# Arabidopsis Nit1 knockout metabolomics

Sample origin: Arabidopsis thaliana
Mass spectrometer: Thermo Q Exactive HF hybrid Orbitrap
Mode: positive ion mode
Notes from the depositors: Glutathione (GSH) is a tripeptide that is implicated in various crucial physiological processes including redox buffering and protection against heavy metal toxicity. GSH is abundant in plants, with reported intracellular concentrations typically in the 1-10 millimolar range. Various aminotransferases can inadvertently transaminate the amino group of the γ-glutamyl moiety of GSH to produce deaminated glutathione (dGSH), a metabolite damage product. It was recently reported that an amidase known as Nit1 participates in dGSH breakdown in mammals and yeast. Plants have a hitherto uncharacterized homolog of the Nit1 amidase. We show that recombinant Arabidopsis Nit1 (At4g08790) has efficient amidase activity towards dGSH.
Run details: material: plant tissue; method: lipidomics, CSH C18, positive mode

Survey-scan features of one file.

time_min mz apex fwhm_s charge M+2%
4.79 399.3628 9.0e6 3 1 5
4.80 186.0584 1.1e7 12 - -
4.81 690.5083 1.8e7 3 1 11
4.81 787.5341 5.2e6 2 1 15
4.83 702.5084 6.4e6 4 1 -
4.85 279.1595 3.4e7 19 1 -
4.85 149.0236 2.2e7 4 1 1
4.85 551.5044 2.0e7 3 1 9
4.85 740.5471 1.4e7 3 1 12
4.85 734.5616 8.8e6 6 - -
4.85 411.3628 6.8e6 3 1 4
4.85 205.0863 5.9e6 18 1 -
4.87 149.0236 2.0e7 5 - -
4.88 770.5708 6.5e7 3 1 12
4.88 951.6018 5.3e6 3 1 19
4.89 732.5554 7.3e7 6 1 -
4.89 850.5971 7.1e6 3 1 14
4.90 603.5355 6.2e6 3 1 10
4.90 554.5151 5.5e6 3 1 8
4.91 796.5864 2.2e7 3 1 14
4.91 577.5199 4.3e7 3 1 9
4.91 766.5605 3.8e7 3 1 12
4.91 749.5345 1.0e7 3 1 11
4.92 771.5157 5.3e6 3 1 13
4.93 130.1592 1.4e7 14 - -
4.95 466.5352 1.2e7 3 1 6
4.95 780.5520 1.2e7 3 1 -
4.97 758.5710 2.7e9 3 1 12
4.97 189.6392 2.8e7 3 2 -
4.97 189.6447 1.9e7 3 - -
4.97 189.8897 1.3e7 3 - -
4.97 189.8953 8.2e6 3 - -
4.98 934.6474 1.2e8 3 1 17
4.98 313.2740 1.1e7 5 1 -
4.98 717.5914 8.2e6 4 1 -
4.98 337.2741 7.8e6 4 1 -
4.99 575.5044 5.5e6 5 1 -
5.01 630.5095 6.7e6 4 1 9
5.02 149.0235 1.5e7 5 - -
5.02 939.6025 6.6e6 3 1 20
5.02 788.5445 5.8e6 3 1 14
5.03 784.5864 6.5e8 4 1 13
5.03 770.5787 1.5e8 4 1 13
5.03 775.5343 1.9e7 5 1 12
5.03 806.5676 7.4e6 5 - -
5.03 196.1430 6.9e6 4 2 -
5.03 728.5236 5.9e6 3 1 13
5.04 591.4990 1.7e7 4 1 -
5.04 874.6181 6.2e6 3 1 17
5.06 413.3782 4.4e7 3 1 6
5.08 796.5943 1.4e8 4 1 15
5.08 617.5146 1.4e7 5 1 12
5.09 801.5495 4.4e7 3 1 14
5.11 149.0235 2.5e7 9 1 -
5.13 810.6016 3.3e7 3 1 15
5.13 746.5704 1.3e7 4 1 12
5.14 716.5239 5.2e8 3 1 11
5.14 179.1275 5.4e6 3 - -
5.15 130.1593 1.1e7 3 - -
5.16 784.5865 5.1e8 4 1 14
5.16 196.1430 5.4e6 4 2 -
5.19 806.5677 5.1e6 3 1 -
5.20 742.5394 8.4e7 2 1 11
5.20 960.6630 5.2e7 3 1 18
5.20 965.6182 2.1e7 2 1 17
5.20 391.2848 8.3e6 50 - -
5.20 822.6100 7.7e6 2 1 21
5.20 556.5306 6.4e6 2 1 -
5.20 814.5604 5.3e6 2 1 13
5.20 619.5303 5.0e6 3 1 9
5.20 445.3680 5.7e6 2 1 6
5.21 149.0235 2.2e7 5 - -
5.21 919.5585 5.1e6 5 1 24
5.24 577.5197 1.1e7 4 1 8
5.24 766.5605 9.1e6 4 1 -
5.24 429.3732 8.3e6 3 - -
5.24 885.5540 5.3e6 8 1 -
5.25 430.3806 1.7e7 4 1 -
5.26 907.5235 1.9e8 5 1 41
5.29 772.5860 4.5e7 3 1 13
5.29 929.5046 7.2e6 3 1 39
5.31 768.5550 1.8e7 3 1 14
5.31 397.3833 1.5e7 2 1 5
5.31 392.7783 6.2e6 3 2 -
5.31 784.5494 9.1e6 3 1 13
5.31 716.5235 6.9e6 3 1 9
5.32 742.5395 1.8e8 3 1 11
5.32 798.6018 2.7e7 3 1 14
5.32 764.5212 6.4e6 3 1 9
5.33 149.0235 2.1e7 3 - -
5.36 734.5708 1.7e7 4 1 11
5.37 915.6028 1.9e7 3 1 18
5.39 910.6476 1.3e7 4 1 15
5.41 637.4811 6.2e6 2 1 9
5.42 632.5256 3.3e7 3 1 11
5.43 768.5756 1.9e7 3 1 13
5.43 782.5677 6.9e6 4 1 -
5.43 751.5497 5.9e6 3 1 11
5.43 784.5476 5.5e6 3 1 13
5.44 760.5865 5.0e8 4 1 13
5.44 579.5354 2.6e7 3 1 9
5.44 730.5392 5.8e6 4 1 12
5.44 190.1430 5.2e6 4 2 -
5.46 936.6630 3.4e7 3 1 17
5.47 772.5941 1.2e8 3 1 13
5.47 313.2740 9.7e6 3 1 -
5.47 941.6185 8.2e6 5 1 20
5.47 575.5040 7.9e6 3 1 -
5.47 339.2898 6.7e6 3 1 -
5.47 311.2584 4.9e6 3 1 -
5.47 777.5496 3.3e7 3 1 12
5.54 907.5233 4.0e7 4 1 40
5.54 798.6098 1.2e7 3 1 16
5.54 803.5655 9.4e6 3 1 13
5.56 494.5665 6.1e7 3 1 7
5.59 786.6024 5.5e8 4 1 13
5.59 808.5837 1.9e7 4 - -
5.59 196.6469 5.9e6 4 2 -
5.61 718.5394 1.4e7 3 1 11
5.61 809.5870 9.2e6 4 1 6
5.61 962.6789 7.2e6 3 1 19
5.62 812.6175 1.5e7 4 1 15
5.62 967.6343 5.6e6 3 1 20
5.66 798.6100 6.0e6 4 1 15
5.67 803.5657 1.1e7 4 1 15
5.70 149.0236 2.4e7 26 - -
5.71 891.5283 6.5e6 3 1 40
5.73 789.6167 5.1e6 5 1 16
5.74 749.6242 1.2e7 5 1 16
5.76 784.6615 2.8e7 4 1 17
5.76 774.6021 8.0e6 3 1 15
5.78 744.5554 4.6e7 4 1 12
5.78 149.0236 2.2e7 2 - -
5.78 766.5371 5.8e6 5 1 11
5.78 812.6180 1.3e7 3 1 17
5.78 537.5363 5.0e6 4 1 6
5.84 149.0236 2.4e7 4 - -
5.85 613.4811 2.4e7 3 1 10
5.86 608.5258 5.1e7 3 1 9
5.86 634.5414 1.7e7 3 1 16
5.86 639.4969 6.8e6 3 1 9
5.89 750.5595 3.8e7 3 1 13
5.89 552.5359 1.4e7 4 1 8
5.89 534.5252 4.8e6 4 1 -
5.90 680.4815 6.2e7 3 1 12
5.90 764.5750 1.5e7 3 1 15
5.91 663.4548 1.5e8 4 1 11
5.92 685.4366 1.4e7 3 1 11
5.92 708.5142 1.1e7 3 1 13
5.92 574.5178 5.4e6 3 1 7
5.96 774.6105 5.0e7 3 1 14
5.96 779.5656 4.7e7 3 1 14
5.97 149.0236 2.5e7 7 - -
6.01 749.6245 7.1e6 3 1 19
6.02 938.6793 5.3e6 3 1 16
6.03 943.6344 1.0e7 4 1 18
6.04 186.0584 1.3e7 33 1 -
6.06 149.0236 2.3e7 3 - -
6.06 550.6296 6.9e6 4 1 -
6.08 784.6616 1.0e7 3 1 17
6.09 788.6179 6.8e7 3 1 14
6.09 842.6731 3.2e7 6 1 15
6.09 816.6574 2.0e7 4 1 15
6.09 864.6550 1.0e7 5 1 15
6.09 838.6394 7.1e6 4 1 15
6.09 680.6207 5.2e6 6 1 12
6.14 885.5544 4.1e7 2 1 23
6.18 893.5442 5.0e8 6 1 40
6.18 223.3819 5.4e6 6 2 -
6.19 892.5371 4.2e7 6 - -
6.23 768.5784 1.3e7 4 1 12
6.24 522.5979 3.2e7 3 1 7
6.24 844.6079 5.8e6 3 1 -
6.24 872.5782 5.1e6 5 1 -
6.25 814.6332 7.2e6 3 1 13
6.27 679.6191 1.9e7 6 1 15
6.27 749.6244 5.3e6 4 1 18
6.28 697.6297 1.2e7 5 1 15
6.28 732.6670 7.3e6 5 1 14
6.30 885.5542 1.2e7 4 1 19
6.31 149.0236 2.7e7 8 - -
6.32 610.5416 8.7e7 3 1 9
6.32 615.4968 3.8e7 3 1 9
6.32 784.6616 1.7e7 4 1 19
6.32 737.6223 6.6e6 6 1 17
6.32 575.5042 5.0e6 3 1 10
6.40 636.5570 6.3e6 4 1 -
6.43 442.4050 6.9e6 3 1 5
6.43 772.5865 6.7e6 4 1 14
6.44 580.5462 1.0e7 5 1 11
6.48 893.5442 1.3e8 4 1 40
6.48 892.5361 8.3e6 4 - -
6.48 565.5676 7.8e6 4 1 8
6.50 915.5258 6.1e6 6 1 41
6.52 636.5572 5.3e6 4 1 11
6.52 149.0236 2.6e7 14 - -
6.62 680.6209 6.3e6 6 1 12
6.63 545.5091 1.2e7 3 1 9
6.69 789.6167 1.9e7 3 1 18
6.70 784.6617 4.8e7 4 1 16
